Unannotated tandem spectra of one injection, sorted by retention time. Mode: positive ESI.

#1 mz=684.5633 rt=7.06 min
Abundant (30-100%) at m/z 650.564 651.064.
Less abundant (5-30%) at m/z 615.573 628.555 629.039 651.569 652.069 681.584 681.621 682.587.

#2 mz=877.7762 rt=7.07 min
Abundant (30-100%) at m/z 877.776.
Low abundance (0-5%) at m/z 135.110 365.214 551.441 595.457 628.551 629.550 873.744 875.758 876.275.

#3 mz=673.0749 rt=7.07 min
Abundant (30-100%) at m/z 673.082.
Less abundant (5-30%) at m/z 197.169 283.323 313.343 347.339 471.421 481.472 606.527 636.036 641.586.

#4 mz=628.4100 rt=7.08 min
Abundant (30-100%) at m/z 628.410.
Low abundance (0-5%) at m/z 625.402.

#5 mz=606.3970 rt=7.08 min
Abundant (30-100%) at m/z 606.397.
Low abundance (0-5%) at m/z 283.262 603.405 604.391 604.435.

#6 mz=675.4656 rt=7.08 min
Abundant (30-100%) at m/z 675.467.
Less abundant (5-30%) at m/z 606.399.
Low abundance (0-5%) at m/z 377.238 419.227 606.891 607.409 641.437 672.443 672.939 673.439.

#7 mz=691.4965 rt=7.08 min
Abundant (30-100%) at m/z 691.496.
Low abundance (0-5%) at m/z 145.101 359.254 379.193 435.285 465.336 531.372 606.395 628.407 689.478.

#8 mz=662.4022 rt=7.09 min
Abundant (30-100%) at m/z 628.408 628.910.
Less abundant (5-30%) at m/z 333.168 351.207 435.328 629.408 629.908 659.434 660.423 660.462.

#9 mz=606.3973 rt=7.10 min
Abundant (30-100%) at m/z 606.396.
Low abundance (0-5%) at m/z 283.265 603.447 604.444.

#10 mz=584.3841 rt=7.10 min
Abundant (30-100%) at m/z 584.383.
Low abundance (0-5%) at m/z 199.132 581.411 582.347 582.425.

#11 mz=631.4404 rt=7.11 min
Abundant (30-100%) at m/z 631.439.
Less abundant (5-30%) at m/z 375.199 628.409 628.911 629.412.
Low abundance (0-5%) at m/z 233.108 345.223 447.297 563.375 629.914.

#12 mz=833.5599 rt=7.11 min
Abundant (30-100%) at m/z 833.557.
Less abundant (5-30%) at m/z 375.217 419.238 507.272 551.291 584.382 606.406 829.595 831.509 832.046.

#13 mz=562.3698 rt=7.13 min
Abundant (30-100%) at m/z 562.371.
Low abundance (0-5%) at m/z 124.077 175.089 233.117 283.144 283.262 347.258 458.502 559.409 560.418.

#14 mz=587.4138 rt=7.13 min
Abundant (30-100%) at m/z 584.381 584.885 585.385 587.413.
Less abundant (5-30%) at m/z 585.883.

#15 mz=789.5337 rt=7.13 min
Abundant (30-100%) at m/z 789.531.
Less abundant (5-30%) at m/z 184.074 507.270 785.558 786.058 786.559.
Low abundance (0-5%) at m/z 279.135 584.398 787.035 787.517.

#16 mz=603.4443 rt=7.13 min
Abundant (30-100%) at m/z 603.444.
Low abundance (0-5%) at m/z 193.123 292.163 370.195 430.219 542.344 562.903 569.361 600.448 601.400.

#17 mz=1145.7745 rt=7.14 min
Abundant (30-100%) at m/z 1145.772.
Less abundant (5-30%) at m/z 45.040 267.162 333.169 441.224 589.356 632.408 655.482 667.447 1143.757.

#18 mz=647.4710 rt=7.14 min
Abundant (30-100%) at m/z 647.469.
Less abundant (5-30%) at m/z 205.208 232.180 261.110 279.177 308.155 441.222 606.394 645.441 645.563.

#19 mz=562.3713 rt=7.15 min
Abundant (30-100%) at m/z 562.371.
Less abundant (5-30%) at m/z 559.419 560.422.
Low abundance (0-5%) at m/z 261.144 559.342.

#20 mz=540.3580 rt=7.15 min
Abundant (30-100%) at m/z 540.358.
Low abundance (0-5%) at m/z 151.075 177.113 225.076 349.225 537.347 538.357.

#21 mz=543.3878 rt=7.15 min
Abundant (30-100%) at m/z 540.357 540.860 543.386.
Less abundant (5-30%) at m/z 541.358 541.860.

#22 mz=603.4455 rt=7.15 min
Abundant (30-100%) at m/z 603.444.
Less abundant (5-30%) at m/z 601.404.
Low abundance (0-5%) at m/z 109.101 201.127 228.136 246.145 292.159 430.215 482.331 542.355.

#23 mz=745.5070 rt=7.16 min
Abundant (30-100%) at m/z 745.510.
Less abundant (5-30%) at m/z 145.098 743.494.
Low abundance (0-5%) at m/z 401.229 431.275 463.254 464.251 475.228 540.863 559.404.

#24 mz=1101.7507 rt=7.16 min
Abundant (30-100%) at m/z 1101.747.
Less abundant (5-30%) at m/z 607.413 615.415.
Low abundance (0-5%) at m/z 335.215 441.221 577.411 589.372 623.444 1097.691 1099.674.

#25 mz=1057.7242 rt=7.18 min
Abundant (30-100%) at m/z 1057.724.
Low abundance (0-5%) at m/z 249.140 347.222 441.225 531.330 571.317 579.382 999.668 1055.649 1055.748.

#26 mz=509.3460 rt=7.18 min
Abundant (30-100%) at m/z 509.346.
Less abundant (5-30%) at m/z 507.334.
Low abundance (0-5%) at m/z 189.118 197.078 253.104 257.246 313.277 319.228 427.345 506.363.

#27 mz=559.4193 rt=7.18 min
Abundant (30-100%) at m/z 559.419.
Less abundant (5-30%) at m/z 301.210 557.378.
Low abundance (0-5%) at m/z 119.089 121.100 261.146 271.182 302.212 347.255 350.283.

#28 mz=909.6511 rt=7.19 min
Abundant (30-100%) at m/z 909.650.
Low abundance (0-5%) at m/z 907.557.

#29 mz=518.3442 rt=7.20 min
Abundant (30-100%) at m/z 515.392 516.394 518.344.
Less abundant (5-30%) at m/z 516.329.

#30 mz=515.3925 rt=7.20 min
Abundant (30-100%) at m/z 515.392.
Low abundance (0-5%) at m/z 148.076 171.112 202.120 231.124 248.132 320.234 344.172 470.389 513.363.

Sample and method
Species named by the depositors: Homo sapiens
Mass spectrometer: maXis
Preparation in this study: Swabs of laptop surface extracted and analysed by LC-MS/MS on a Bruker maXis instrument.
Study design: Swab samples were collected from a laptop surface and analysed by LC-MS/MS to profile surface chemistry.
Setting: laptop surface
Material: laptop surface swab
Title: laptop v3
